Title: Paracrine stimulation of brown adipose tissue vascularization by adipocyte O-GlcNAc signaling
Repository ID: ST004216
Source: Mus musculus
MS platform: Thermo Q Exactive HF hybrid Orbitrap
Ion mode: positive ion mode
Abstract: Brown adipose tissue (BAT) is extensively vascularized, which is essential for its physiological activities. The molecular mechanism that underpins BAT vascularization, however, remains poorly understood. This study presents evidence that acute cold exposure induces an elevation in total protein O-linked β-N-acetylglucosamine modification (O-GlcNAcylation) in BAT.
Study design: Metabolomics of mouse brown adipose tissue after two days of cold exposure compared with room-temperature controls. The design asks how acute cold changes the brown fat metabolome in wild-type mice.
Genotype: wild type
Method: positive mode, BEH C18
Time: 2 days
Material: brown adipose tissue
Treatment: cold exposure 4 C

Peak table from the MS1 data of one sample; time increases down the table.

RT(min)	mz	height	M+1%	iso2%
7.26	73.0648	4.1e6	-	-
7.27	84.9597	5.2e6	-	-
7.27	210.1488	2.6e6	13	-
7.27	274.1832	1.7e6	15	-
7.27	232.1306	1.0e6	13	-
7.27	193.1224	7.6e5	12	-
7.27	125.9863	7.4e5	-	-
7.27	334.2363	5.3e5	20	-
7.28	332.2206	3.5e5	-	-
7.29	225.1485	1.5e6	14	-
7.29	134.9965	9.5e5	-	-
7.29	102.9703	4.4e5	-	-
7.29	247.1303	3.7e5	-	-
7.29	224.1282	3.4e5	-	-
7.31	393.2858	7.6e5	21	-
7.31	376.2593	7.1e5	20	-
7.31	398.2412	4.5e5	22	-
7.32	353.2797	3.7e5	-	-
7.33	141.9588	4.3e6	-	-
7.33	105.0689	4.5e5	-	-
7.34	225.1963	1.6e6	13	-
7.36	267.1227	4.9e6	15	-
7.36	790.3795	4.6e6	49	14
7.36	105.0700	4.5e6	9	-
7.36	73.0649	3.9e6	-	-
7.36	121.0649	3.6e6	11	-
7.36	222.0727	3.5e6	26	-
7.36	795.3350	2.8e6	51	15
7.36	425.1361	2.6e6	23	6
7.36	406.1537	1.7e6	44	-
7.36	231.0779	1.7e6	25	-
7.36	213.0674	1.7e6	23	-
7.36	487.1053	1.2e6	21	66
7.36	369.1696	1.1e6	21	-
7.36	472.1182	1.0e6	23	-
7.36	281.1019	9.5e5	13	-
7.36	251.0935	7.9e5	28	-
7.36	414.1395	7.6e5	42	-
7.36	415.1400	7.5e5	-	-
7.36	489.2276	7.5e5	-	-
7.36	240.1959	7.2e5	14	-
7.36	471.1329	6.4e5	-	-
7.36	222.0538	5.9e5	31	-
7.36	91.0543	5.8e5	-	-
7.36	96.7935	5.7e5	-	-
7.36	462.2489	4.9e5	23	-
7.36	811.3092	4.5e5	54	-
7.36	229.0804	4.3e5	-	-
7.36	96.7946	4.2e5	-	-
7.36	285.1332	3.8e5	-	-
7.36	147.0654	3.7e5	-	-
7.36	238.0857	3.7e5	22	-
7.36	165.0760	3.7e5	-	-
7.36	231.0590	3.7e5	-	-
7.36	455.1553	3.5e5	34	-
7.36	430.2224	3.5e5	33	-
7.36	486.1085	3.2e5	-	-
7.37	116.9860	4.5e6	-	-
7.37	229.1411	3.2e6	-	-
7.37	476.2646	5.4e5	29	-
7.37	93.0700	5.2e5	-	-
7.37	221.0536	4.0e5	-	-
7.38	242.2115	3.9e6	14	-
7.38	172.1698	3.6e5	-	-
7.39	158.1541	1.7e6	10	-
7.39	264.1933	6.8e5	13	-
7.40	143.9591	2.3e6	-	-
7.40	253.1409	4.6e5	-	-
7.40	245.1747	3.3e5	-	-
7.40	353.2796	3.3e5	-	-
7.41	134.9966	8.9e5	-	-
7.43	183.0806	7.3e5	13	-
7.44	102.9703	4.6e5	-	-
7.45	263.0561	8.9e5	-	-
7.45	206.1541	4.7e5	-	-
7.46	73.0649	3.5e6	-	-
7.46	125.9864	9.0e5	-	-
7.46	140.0684	4.0e5	-	-
7.47	116.9721	1.2e6	-	-
7.47	327.0078	3.7e5	-	-
7.47	329.0049	3.5e5	-	-
7.48	102.9703	4.4e5	-	-
7.49	223.0638	2.4e6	-	-
7.49	134.9965	8.9e5	-	-
7.49	224.0633	3.8e5	-	-
7.49	194.1178	3.3e5	-	-
7.52	140.9618	1.8e6	-	-
7.52	149.0963	4.3e5	-	-
7.52	217.1225	4.1e5	-	-
7.53	318.2097	5.5e5	-	-
7.53	228.2688	3.7e5	-	-
7.54	163.0392	4.4e6	9	-
7.54	143.9591	2.8e6	-	-
7.54	259.0943	2.4e6	16	-
7.54	237.1124	2.3e6	14	-
7.54	149.0236	1.8e6	10	-
7.54	161.0123	1.8e6	-	-
7.54	98.9615	1.1e6	-	-
7.55	116.9861	4.7e6	-	-
7.55	140.9619	2.0e6	-	-
